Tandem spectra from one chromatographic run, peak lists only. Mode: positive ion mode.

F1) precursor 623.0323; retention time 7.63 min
m/z (Th): 125.9954 247.9329 269.9389 287.9482 289.9417 290.9268 291.9375 309.9519 311.9459 329.9598 331.9518 333.9520 351.9601 353.9543 371.9673 373.9630 391.9726 393.9692 395.9633 411.9795 413.9778 415.9723 455.9865 457.9816 475.9925 477.9891 478.9876 540.0060 541.0090 558.0157 559.0159 623.0323
Rel. Int.: 3.7 3.9 4.6 4.5 7.7 5.2 3.7 3.8 5.2 4.1 11.9 4.9 9.4 5.4 4.0 5.1 3.9 22.9 5.1 3.9 14.9 17.9 23.5 7.2 26.1 42.3 5.0 100.0 12.9 38.7 5.1 96.4

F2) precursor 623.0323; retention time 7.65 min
m/z (Th): 269.9386 287.9482 289.9437 290.9276 291.9401 311.9470 331.9529 333.9476 349.9650 351.9592 353.9571 373.9639 391.9730 393.9706 395.9678 413.9775 415.9707 416.9571 455.9867 457.9827 475.9920 477.9888 478.9883 540.0059 541.0095 558.0148 623.0308
Rel. Int.: 3.8 3.8 7.2 3.4 4.0 4.3 13.5 3.7 3.7 8.7 3.3 4.7 3.7 24.8 3.4 15.8 13.6 3.6 18.9 7.6 23.5 39.4 4.8 100.0 15.1 32.3 85.8

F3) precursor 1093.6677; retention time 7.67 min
m/z (Th): 333.2040 587.3506 589.3347 603.3503 613.3381 615.3525 627.3501 641.3672 657.3599 715.4366 739.4373 753.4571 755.4324 769.4552 771.4601 772.4676 773.4398 774.4468 787.4644 788.4597 845.4641 899.5532 915.5475 931.5753 932.5789 933.5574 934.5607 935.5647 947.5690 948.5786 1005.5764 1006.5747 1059.6655 1060.6661 1091.6617 1093.6680
Rel. Int.: 3.5 3.2 3.3 3.3 3.8 3.8 4.9 3.4 3.6 3.2 3.0 4.4 2.9 3.3 4.5 2.9 6.9 3.3 6.8 3.2 4.0 4.9 3.2 6.0 3.1 25.5 11.7 4.0 8.8 4.7 4.6 3.1 5.1 2.8 2.9 100.0

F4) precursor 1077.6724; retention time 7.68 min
m/z (Th): 333.2038 417.2231 573.3420 589.3333 601.3361 603.3519 627.3568 641.3622 645.3582 659.3677 671.3770 715.4340 739.4456 753.4520 755.4659 757.4481 771.4672 773.4468 787.4602 829.4643 883.5598 899.5546 915.5757 916.5834 917.5597 918.5694 931.5817 932.5767 933.5616 934.5627 989.5791 990.5930 1043.6786 1059.6511 1075.6636 1077.6735
Rel. Int.: 6.2 3.6 4.1 3.9 3.7 5.1 3.4 3.4 3.5 3.7 3.6 3.8 4.9 3.9 4.0 6.4 6.1 3.7 3.9 4.7 5.1 4.3 4.2 4.4 15.6 9.7 5.9 3.5 7.0 4.5 10.3 6.2 4.7 3.5 7.7 100.0

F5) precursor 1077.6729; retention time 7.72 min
m/z (Th): 275.1270 333.2031 461.2506 503.2579 517.2789 555.3320 571.3043 573.3379 587.3556 589.3399 599.3448 601.3298 603.3444 615.3898 627.3530 629.3596 673.3896 699.4536 715.4263 739.4330 741.4344 755.4724 757.4378 771.4661 773.4444 883.5723 899.5590 907.5750 915.5816 917.5533 918.5627 919.5579 933.5677 989.5720 1075.6592 1077.6729
Rel. Int.: 6.8 7.5 8.7 7.9 6.8 7.8 9.8 8.1 10.2 9.4 6.5 7.4 9.1 7.6 11.1 8.8 6.9 6.5 7.6 14.1 6.8 8.0 11.4 9.9 10.6 8.9 9.1 6.7 7.7 19.9 10.1 8.5 15.9 6.8 24.4 100.0

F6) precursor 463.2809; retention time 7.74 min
m/z (Th): 149.0969 201.1636 225.0455 355.2224 356.2281 357.2322 373.2337 463.2801
Rel. Int.: 1.6 2.3 1.3 65.3 15.3 1.7 3.3 100.0

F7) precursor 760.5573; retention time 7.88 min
m/z (Th): 119.0903 126.0942 131.0908 138.0942 139.0950 145.1019 147.0861 156.1049 184.0751 185.0769 245.2264 254.2481 257.2268 261.2213 262.2510 272.2577 273.2211 273.2625 274.2267 274.2527 275.2379 278.2474 290.2476 291.2343 292.2584 308.2564 336.2910 350.3015 392.3139 410.3297 436.3430 528.4734 546.4863 547.4890 562.4806 580.4908
Rel. Int.: 4.2 5.6 4.1 30.3 3.9 5.4 4.8 7.6 100.0 8.0 5.6 5.8 12.0 5.8 3.5 33.2 12.7 6.7 6.8 14.3 14.4 8.9 20.8 8.4 10.0 14.4 4.2 3.5 4.0 3.8 8.0 5.6 9.5 3.5 5.6 7.3

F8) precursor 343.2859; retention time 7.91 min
m/z (Th): 96.0895 125.0034 126.0079 138.1422 154.1289 162.0661 184.0430 184.0768 185.0793 194.1820 206.1888 208.2078 209.2108 234.2184 267.2726 283.2581 296.2826 301.3304 312.3211 314.3334
Rel. Int.: 4.3 4.5 2.4 2.5 2.5 3.1 2.7 100.0 9.4 2.9 8.2 68.8 11.9 2.4 2.6 3.3 2.7 2.9 4.4 2.5

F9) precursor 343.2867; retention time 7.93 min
m/z (Th): 96.1033 104.1151 108.0569 125.0020 173.1032 173.1416 184.0748 185.0804 187.1534 189.0738 206.1888 208.2069 209.2138 279.1707 298.9183 303.2790 312.3296 324.3727 340.4032 341.3632 341.3976
Rel. Int.: 2.8 2.4 2.8 9.1 2.2 3.2 100.0 2.5 2.8 2.1 7.5 56.0 13.0 2.3 2.6 2.2 2.9 2.2 2.3 3.3 7.2

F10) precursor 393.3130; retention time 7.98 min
m/z (Th): 107.0918 142.0798 155.0853 157.1034 159.1211 161.1390 171.1198 175.1144 183.1168 193.1012 195.1143 196.1224 197.1372 207.1184 208.1322 209.1337 210.1391 211.1509 219.1204 220.1203 221.1323 222.1378 223.1506 225.1244 233.1334 234.1433 235.1470 236.1535 249.1656 250.1702 251.1801 253.1954 277.1998 282.3217 375.3033 393.3134
Rel. Int.: 12.7 12.8 12.0 87.6 12.1 12.1 11.4 15.3 18.4 13.1 38.8 12.1 25.0 20.4 13.8 35.5 16.6 19.4 11.4 12.9 15.6 18.9 37.1 12.0 11.6 20.2 44.4 31.5 100.0 72.0 42.5 15.7 11.7 12.6 58.8 12.1

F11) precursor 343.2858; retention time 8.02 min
m/z (Th): 97.1097 106.0787 109.1117 125.0029 163.1483 167.0490 184.0750 185.0728 193.0838 198.0910 205.1995 206.1946 208.1584 208.2068 209.2096 255.1679 261.2633 283.1692 297.2902 298.3130 302.2162 312.3262 327.2681 340.3926 341.3985 341.4212
Rel. Int.: 2.7 2.4 3.3 13.1 3.3 2.4 100.0 3.1 2.4 2.3 2.4 11.2 2.2 52.8 13.1 3.1 2.3 2.3 2.4 4.1 2.8 2.7 2.2 2.4 3.0 3.7

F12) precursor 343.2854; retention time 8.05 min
m/z (Th): 107.0904 125.0045 135.1106 141.1321 146.1087 149.1244 150.1149 180.1835 184.0737 185.0469 185.0817 190.0910 206.1405 206.1930 207.1948 207.9082 208.2079 209.2114 210.2193 219.0836 299.2032 312.3270 313.3317 314.3287 341.2649 341.3943
Rel. Int.: 4.1 5.5 4.0 4.1 4.3 2.9 3.7 3.1 100.0 3.1 9.3 3.2 3.2 14.2 3.9 3.2 69.4 11.6 3.1 2.9 3.1 5.7 7.7 3.7 4.3 5.0

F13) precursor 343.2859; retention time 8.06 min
m/z (Th): 104.1134 109.1037 125.0058 135.1191 144.1482 150.1439 180.1768 181.1799 184.0751 185.0780 205.1121 206.1869 208.2080 209.2095 211.0945 232.1290 284.3001 301.1244 313.3226 325.2501 340.3911 341.3991
Rel. Int.: 3.6 3.0 7.5 3.3 3.1 3.0 6.8 3.0 100.0 8.2 3.7 6.1 49.0 15.4 3.5 2.7 7.6 2.6 3.4 2.6 3.6 9.0

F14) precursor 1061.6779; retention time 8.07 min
m/z (Th): 247.1333 259.1754 265.1409 317.2104 333.2101 405.2275 445.2599 499.2709 531.3325 583.3666 587.3566 589.3229 601.3398 617.3777 627.3808 629.3688 643.3831 645.3730 657.3703 681.4266 697.4301 713.4212 715.4291 727.4759 729.4459 737.4856 745.4462 759.4672 801.4807 889.5751 890.5744 971.5522 973.5862 974.5890 1059.6716 1061.6788
Rel. Int.: 22.5 15.9 19.1 15.4 31.9 22.4 16.7 15.8 18.6 19.4 19.5 30.2 15.0 14.8 15.0 15.0 19.3 17.5 19.8 17.4 19.8 15.2 26.6 19.4 20.7 14.8 32.8 16.3 18.6 24.9 32.8 20.4 31.9 19.9 38.3 100.0

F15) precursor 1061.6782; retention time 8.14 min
m/z (Th): 317.2092 333.2044 335.2150 431.2416 531.3274 555.3358 573.3392 587.3547 589.3383 603.3457 617.3614 627.3517 629.3774 641.3694 643.3826 683.4520 699.4354 713.4579 715.4556 729.4650 741.4500 749.4470 755.4691 767.4705 795.4775 813.4766 827.4948 843.5678 867.5622 885.4974 901.5651 973.5875 974.5933 975.5980 1059.6655 1061.6786
Rel. Int.: 7.1 20.7 7.1 7.2 9.2 7.1 8.2 7.5 7.2 8.2 9.8 8.6 10.9 7.8 9.6 8.0 10.4 7.0 8.6 7.1 7.3 7.5 7.6 7.7 7.7 17.8 7.1 15.1 7.8 7.4 13.5 55.2 35.5 14.5 8.3 100.0

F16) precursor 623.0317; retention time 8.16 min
m/z (Th): 125.9957 269.9374 289.9425 331.9531 351.9585 353.9524 393.9690 395.9665 413.9771 415.9733 455.9865 457.9803 475.9917 477.9878 478.9866 540.0059 541.0082 558.0170 559.0217 620.7015 623.0328
Rel. Int.: 4.3 4.2 7.8 10.0 7.4 3.8 18.4 4.0 12.1 12.0 15.4 5.1 23.3 38.0 5.8 91.2 9.2 29.1 3.9 5.8 100.0

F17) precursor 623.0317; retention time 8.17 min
m/z (Th): 269.9356 287.9480 289.9430 290.9293 291.9384 311.9456 329.9597 331.9520 333.9491 349.9637 351.9573 353.9558 373.9627 393.9695 395.9641 411.9769 413.9749 415.9704 455.9863 457.9824 475.9940 477.9886 478.9830 540.0064 541.0083 558.0172 559.0188 620.7119 623.0314
Rel. Int.: 4.2 4.1 6.9 3.4 6.0 3.6 4.6 13.0 5.1 3.9 10.0 5.1 5.8 19.5 3.4 3.5 12.9 14.0 20.8 6.3 21.4 41.9 4.7 100.0 11.9 31.3 4.9 5.7 85.8

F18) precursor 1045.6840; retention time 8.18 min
m/z (Th): 181.0512 303.2309 333.2038 375.2492 405.2236 419.2424 515.3407 529.2791 543.3267 557.3372 603.3452 613.3716 615.3529 629.3672 643.3771 645.3688 685.4672 699.4486 729.4504 739.4706 741.4653 755.4667 779.4708 797.4805 811.5087 827.5571 869.5275 881.5700 885.5687 886.5785 923.5988 957.5977 958.5959 959.5974 1043.6759 1045.6854
Rel. Int.: 8.2 6.9 11.7 8.2 9.0 9.9 6.7 6.8 8.2 8.7 7.2 7.4 8.6 10.6 11.0 8.1 7.8 10.3 7.3 7.1 6.8 8.6 8.7 14.9 7.9 8.9 8.5 7.9 12.5 8.9 6.8 53.0 39.8 9.9 9.1 100.0

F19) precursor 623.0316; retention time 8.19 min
m/z (Th): 269.9357 287.9489 289.9433 290.9264 291.9392 329.9561 331.9532 351.9588 353.9543 393.9683 395.9640 413.9769 415.9731 455.9852 457.9806 475.9924 477.9890 478.9849 540.0057 541.0073 558.0167 559.0205 620.7084 623.0333
Rel. Int.: 5.1 4.3 7.0 4.2 4.3 3.4 9.1 8.8 5.9 24.4 5.5 15.8 12.6 23.7 5.9 21.7 40.0 4.6 100.0 11.6 34.0 4.0 6.8 88.7

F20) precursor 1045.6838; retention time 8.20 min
m/z (Th): 303.2301 333.2009 335.2165 573.3348 629.3701 645.3644 655.3838 713.4556 715.4541 739.4796 741.4570 755.4752 756.4742 773.4891 785.4731 795.4679 797.4767 798.4861 811.4951 813.4895 827.5669 867.5613 881.5734 883.5886 884.5956 885.5723 886.5807 887.5855 899.5839 901.5731 957.5935 958.5947 959.5919 1027.6769 1043.6713 1045.6825
Rel. Int.: 9.9 5.9 6.9 5.0 5.7 7.0 5.7 5.1 5.3 7.8 7.8 8.9 4.9 6.9 5.2 5.1 10.6 5.7 5.7 7.4 6.0 8.5 5.0 8.3 5.3 19.7 10.9 6.5 7.3 5.3 43.1 25.2 7.6 5.9 9.7 100.0

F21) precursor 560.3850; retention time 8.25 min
m/z (Th): 119.0848 148.1202 153.0921 178.1603 189.1233 191.0898 191.1753 195.0661 201.1567 208.0730 208.2011 219.1741 243.2105 244.1256 253.1046 253.1950 257.2300 271.1074 280.1645 281.2222 291.0800 347.1367 348.1456 357.1904 357.2450 403.1473 403.2024 404.2046 405.2050 459.2614 460.2654 515.3333 516.3374 517.3365 557.3783 558.4254
Rel. Int.: 4.5 3.3 4.3 3.7 6.6 4.0 3.3 3.5 3.5 3.3 3.4 3.4 3.5 3.7 6.1 3.6 3.7 4.1 3.3 3.7 14.0 51.0 13.2 3.9 3.9 4.4 100.0 23.3 6.6 22.3 8.6 15.0 7.8 5.5 3.3 4.3

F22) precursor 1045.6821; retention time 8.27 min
m/z (Th): 207.1022 377.2263 487.2611 561.3377 571.3402 573.3358 603.3578 629.3674 629.4099 630.3699 683.4646 698.4334 699.4507 713.4485 715.4424 723.4430 741.4515 745.4551 781.4741 785.4829 795.4630 798.4842 809.4820 811.4948 851.5621 865.5567 867.5599 883.5660 884.5755 885.5749 955.5786 956.5786 957.5823 958.5869 1043.6674 1045.6790
Rel. Int.: 11.7 11.5 17.4 12.0 16.3 15.5 14.1 12.7 12.2 15.5 11.8 13.1 23.2 16.2 15.1 13.3 15.7 12.8 16.1 13.0 16.1 11.6 13.7 16.7 15.5 15.7 14.7 28.5 20.3 16.3 50.4 31.6 34.1 21.3 69.3 100.0

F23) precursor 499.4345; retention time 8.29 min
m/z (Th): 95.0917 97.0673 97.1069 99.0855 107.0881 109.1083 111.1188 121.1036 123.1210 125.1000 129.0886 135.0906 135.1184 136.1205 137.1352 139.1138 149.1351 150.1364 153.1272 163.1512 181.1608 184.0736 191.1798 192.1832 195.1740 209.1888 219.2111 220.2135 237.2227 238.2223 247.2494 255.2345 265.2447 427.3994 445.3954 464.4147
Rel. Int.: 48.3 18.3 20.8 12.7 22.0 48.5 14.0 26.9 35.2 17.5 8.2 8.1 100.0 16.2 21.5 44.6 77.5 9.9 15.4 32.4 36.3 10.6 80.0 19.5 18.9 50.6 62.5 16.9 60.9 17.0 10.7 15.2 13.3 15.0 15.5 11.0

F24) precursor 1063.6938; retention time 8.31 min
m/z (Th): 333.2025 389.2313 405.2237 447.2358 505.2847 515.3251 587.3605 589.3458 599.3494 615.3656 617.3688 631.3690 643.3533 671.3891 684.4568 687.4206 715.4276 727.4456 729.4434 731.4641 745.4440 749.4589 763.4392 773.4505 889.5566 890.5686 903.5817 904.5762 917.5955 918.6242 933.5433 934.5498 975.6044 976.6063 1061.6780 1063.6908
Rel. Int.: 9.8 7.8 8.0 8.4 7.9 11.0 9.1 9.4 8.6 9.9 8.1 8.1 7.6 7.5 9.3 7.8 9.8 13.2 7.5 12.3 7.5 8.7 7.9 9.3 17.2 17.1 23.3 12.3 10.5 8.3 12.8 9.3 11.3 7.5 27.1 100.0

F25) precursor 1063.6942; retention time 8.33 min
m/z (Th): 251.1296 349.1979 405.2255 419.2364 431.2379 443.2454 449.2491 461.2433 503.2595 531.3232 587.3653 589.3345 599.3564 603.3553 613.3495 629.3674 683.4545 713.4529 715.4379 716.4402 729.4578 731.4627 743.4587 759.4538 771.4760 889.5697 890.5847 903.5770 904.6027 917.6001 918.5878 933.5558 975.5998 1030.6855 1061.6937 1063.6930
Rel. Int.: 8.2 9.4 8.3 7.8 7.8 8.0 7.8 9.9 9.8 8.3 9.5 19.2 10.7 17.1 8.5 8.5 10.0 9.6 11.4 8.8 13.7 9.5 11.6 8.5 11.2 12.9 8.8 39.0 13.0 8.3 8.9 8.4 12.6 10.1 18.1 100.0

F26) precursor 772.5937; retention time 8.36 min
m/z (Th): 98.0662 107.0918 119.0880 121.1078 131.0903 133.1057 135.1183 138.0938 145.1052 155.1467 184.0751 245.2272 247.2428 257.2262 258.2307 274.2526 275.2365 276.2395 280.2635 281.2629 282.2774 290.2464 292.2628 293.2606 300.2881 301.2895 310.2736 364.3196 380.3123 392.3491 556.5046 557.5118 574.5174 575.5236 592.5292 593.5352
Rel. Int.: 6.9 6.2 7.5 6.2 8.2 6.7 8.2 10.6 6.7 10.1 40.3 14.4 16.2 33.1 8.7 43.1 71.0 10.8 22.3 7.1 14.0 7.9 60.8 10.4 100.0 18.6 14.3 7.4 6.1 11.5 10.8 5.2 35.9 17.0 26.1 8.0

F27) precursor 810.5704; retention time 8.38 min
m/z (Th): 109.1084 146.9851 184.0310 184.0748 185.0416 185.0757 201.0377 202.0449 203.0544 204.0587 207.0617 207.9960 222.0899 238.0822 295.1247 312.1170 313.1212 330.1481 341.1252 348.2881 349.2839 413.2724 418.3281 419.3348 432.3418 433.3542 448.3427 582.3629 583.3666 610.3848 611.4099 625.5076 640.3961 641.4072 792.5649 810.5681
Rel. Int.: 4.9 6.4 4.5 100.0 8.4 8.3 56.1 19.7 51.0 7.1 8.2 6.1 7.7 6.2 4.7 15.2 15.2 7.2 8.6 31.3 5.6 5.8 26.4 11.1 24.4 6.0 8.0 18.1 5.2 14.2 12.8 5.0 21.9 4.9 10.5 44.4

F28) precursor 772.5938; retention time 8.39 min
m/z (Th): 105.0747 107.0920 109.1053 124.0885 131.0890 138.0933 145.1013 149.1020 159.1106 173.1345 184.0749 185.0822 186.0844 203.1799 245.2268 246.2267 247.2412 257.2279 273.2187 274.2503 275.2369 276.2367 280.2613 290.2468 292.2697 293.2487 293.2659 300.2883 301.2896 302.2976 310.2752 556.5066 574.5229 575.5289 592.5240 628.5395
Rel. Int.: 6.3 6.6 4.5 7.0 4.6 4.5 5.9 4.2 4.4 4.2 100.0 7.7 4.4 5.0 5.6 7.0 4.9 10.0 8.0 14.7 35.9 4.2 6.8 4.7 8.3 5.9 6.7 27.2 5.2 3.6 4.7 6.8 12.0 5.1 8.6 3.6

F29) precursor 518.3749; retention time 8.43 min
m/z (Th): 249.0680 305.1298 306.1301 361.1919 362.1945 363.1940 417.2534 418.2593 419.2565 473.3165 474.3188
Rel. Int.: 8.2 29.3 4.7 100.0 26.1 2.3 35.4 8.6 2.1 11.4 2.4

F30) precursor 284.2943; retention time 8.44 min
m/z (Th): 98.1026 110.0424 111.1227 112.1168 126.1318 145.0475 147.1223 149.1295 158.0711 182.1882 190.1088 196.2093 229.0926 241.0951 242.0913 244.1187 256.1300 266.2836 267.2901 282.1351 282.2855 284.2937
Rel. Int.: 10.9 5.7 7.3 5.4 6.8 3.8 5.8 4.8 4.3 3.9 5.6 8.0 4.0 4.0 4.6 5.1 4.0 28.4 12.1 3.8 4.9 100.0

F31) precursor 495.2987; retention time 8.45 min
m/z (Th): 95.0898 109.1031 113.0655 121.1100 123.0895 155.0912 163.1122 173.1313 179.1748 181.1688 184.0739 187.0335 187.1082 217.1306 239.1832 269.1195 300.3297 338.3790 343.1639 361.2188 363.1972 391.3741 455.3491 475.3708 492.5502 493.3181 495.2996
Rel. Int.: 13.9 5.7 4.0 4.3 5.8 5.6 4.2 4.5 3.7 5.1 11.9 3.4 3.7 3.8 3.7 4.3 4.5 3.3 4.5 3.6 3.3 4.4 5.1 7.0 4.2 3.7 100.0

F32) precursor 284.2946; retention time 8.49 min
m/z (Th): 95.0898 96.0942 97.1072 98.1019 111.1231 123.1137 134.0754 141.1602 168.1765 182.1926 198.1981 201.2115 210.2174 217.1171 224.2371 238.2529 252.2778 266.2820 267.2863 282.2781 284.2938
Rel. Int.: 1.1 0.9 2.7 1.9 0.9 1.0 1.2 1.1 1.1 1.1 0.9 1.1 0.9 0.9 1.5 1.6 0.9 17.1 5.8 2.1 100.0

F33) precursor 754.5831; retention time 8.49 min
m/z (Th): 98.0672 105.0730 109.1055 117.0751 131.0897 133.1044 135.1219 137.1364 145.1035 147.1217 159.1204 184.0760 191.1805 193.1978 231.2118 245.2262 246.2299 247.2406 257.2258 258.2302 262.2523 274.2527 275.2371 276.2415 292.2635 293.2667 300.2912 342.2979 364.3169 380.3127 556.5090 557.5104 558.5234 574.5167 575.5198 736.5712
Rel. Int.: 6.1 8.1 5.6 5.3 13.2 5.3 5.9 6.2 20.8 5.7 16.0 33.6 11.3 11.9 9.6 35.7 5.9 5.4 62.9 11.2 7.1 100.0 76.0 15.9 26.7 8.4 14.6 5.8 5.5 6.5 23.8 11.8 10.7 21.1 8.4 6.9

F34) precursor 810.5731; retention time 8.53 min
m/z (Th): 119.0885 121.1042 133.1067 139.0820 146.9828 175.1134 184.0752 185.0765 196.1444 201.0402 202.0513 208.0021 211.1416 223.1342 229.1450 230.1969 273.2024 275.1498 275.2020 294.0768 303.2247 312.1868 348.2833 384.1667 491.3419 525.4301 640.4219 661.4579 666.3464 666.4212 667.4252 779.5598 792.5815 793.5613 807.5491 810.5695
Rel. Int.: 4.4 3.4 4.1 3.6 13.2 3.3 100.0 13.6 3.1 3.3 3.6 5.2 3.9 4.6 5.5 4.3 4.1 4.0 5.2 3.1 3.4 3.2 7.6 4.2 3.5 3.2 3.1 3.7 7.6 62.2 26.6 3.3 4.4 4.1 3.3 11.0

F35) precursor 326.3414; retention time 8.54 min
m/z (Th): 102.0968 109.1053 110.1055 111.0853 116.1098 144.1494 186.1871 223.0600 236.2412 256.2658 284.2904 308.1220 324.3258 326.3403
Rel. Int.: 3.6 1.7 2.8 1.9 4.7 1.7 1.7 1.8 1.9 2.1 1.9 2.1 4.0 100.0

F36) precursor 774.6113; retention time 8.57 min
m/z (Th): 108.0635 109.1035 121.1050 122.0998 125.0067 147.1210 149.1345 161.1308 163.1522 184.0748 185.0802 205.1938 206.1971 217.1971 223.2130 247.2416 259.2089 259.2427 260.2434 276.2690 277.2131 277.2564 278.2553 282.2792 283.2798 294.2791 295.2834 300.2901 398.2833 410.3559 558.5206 576.5308 577.5411 594.5516 595.5513 601.5044
Rel. Int.: 5.9 6.3 6.9 5.7 10.2 6.4 7.4 12.8 10.8 100.0 6.9 9.1 6.9 5.6 7.6 10.5 6.5 29.1 6.5 60.4 5.8 23.9 6.8 36.2 14.1 50.9 16.6 48.4 5.7 13.8 12.9 28.4 8.8 25.6 14.4 5.6

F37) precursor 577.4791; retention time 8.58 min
m/z (Th): 107.0965 109.0693 109.1080 119.0832 137.0960 145.0947 149.0903 153.1372 159.1199 163.1281 191.1077 191.1898 195.0438 195.0639 199.1436 221.1145 237.1705 259.1982 261.2175 267.2664 278.2181 296.3387 303.2269 310.3170 326.3859 352.3969 493.4186 494.4215 495.4182 562.5870 574.6259 575.4053 575.4417 575.5228 575.5732 577.4802
Rel. Int.: 1.0 1.4 1.5 0.9 1.0 1.0 1.1 0.9 1.0 0.9 1.0 1.0 1.0 1.0 1.1 1.3 0.9 0.9 1.2 1.6 1.2 1.8 1.3 1.4 0.9 1.0 10.1 4.7 1.1 0.9 1.0 0.9 1.4 1.5 0.9 100.0

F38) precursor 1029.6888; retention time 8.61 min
m/z (Th): 303.2283 317.2070 333.2054 335.2202 415.2486 531.3289 571.3668 587.3553 599.3554 617.3646 627.3798 629.3653 630.3716 669.4011 671.3683 683.4457 713.4724 723.4767 739.4791 755.4686 757.4815 767.4730 769.4826 782.4868 811.5691 853.5068 854.5109 857.5757 907.5970 908.5885 923.5822 941.6008 942.5992 943.6042 1027.6805 1029.6847
Rel. Int.: 27.1 23.2 24.2 29.8 18.8 16.6 17.3 19.1 17.4 18.9 20.3 18.8 17.9 20.4 19.3 20.4 16.5 27.7 22.1 34.9 27.7 19.0 22.5 17.4 21.9 53.6 28.7 17.8 22.0 16.6 34.7 99.4 68.6 29.8 18.3 100.0

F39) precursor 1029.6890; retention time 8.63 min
m/z (Th): 333.2034 335.2177 557.3483 571.3564 599.3570 613.3700 627.3872 629.3628 639.3828 643.3757 655.3763 669.3947 681.3928 683.4494 699.4421 739.4809 751.4786 755.4849 756.4760 763.4809 779.4985 781.4886 782.5013 795.5015 835.4911 851.5657 853.5064 854.5151 869.5718 907.5918 923.5887 924.5928 941.5986 942.6022 943.6072 1029.6899
Rel. Int.: 12.7 18.7 11.3 10.7 11.7 17.4 10.8 20.2 10.2 13.2 10.3 17.7 10.4 11.0 10.3 12.3 16.1 13.0 11.4 12.3 11.0 38.0 17.2 18.3 10.3 13.8 36.7 19.6 15.5 13.9 21.0 16.3 100.0 59.5 18.8 81.1

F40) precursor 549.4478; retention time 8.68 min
m/z (Th): 97.1020 109.1096 123.1251 147.1214 149.1162 155.0299 155.1014 175.0967 195.1340 208.1453 219.1370 251.0428 267.2633 277.2155 283.2768 284.3313 294.3242 296.3325 298.3124 300.3248 305.0714 307.1104 363.1750 391.1989 419.2264 419.3799 447.2677 448.2662 487.2826 494.0210 504.3296 534.6053 546.4749 547.4020 547.4319 549.4462
Rel. Int.: 0.9 0.8 0.9 1.7 0.7 0.6 0.7 0.7 0.8 0.7 0.7 1.2 2.8 1.1 1.5 0.8 0.9 7.5 1.2 1.8 0.7 2.4 3.1 2.9 1.2 0.8 1.0 1.2 0.7 0.7 0.7 1.0 0.8 0.8 0.9 100.0

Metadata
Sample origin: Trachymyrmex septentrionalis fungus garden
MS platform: maXis
Extract: dichloromethane:methanol 2:1
Treatment: untreated (dry)
Time: day 2
Material: fungus garden
Study: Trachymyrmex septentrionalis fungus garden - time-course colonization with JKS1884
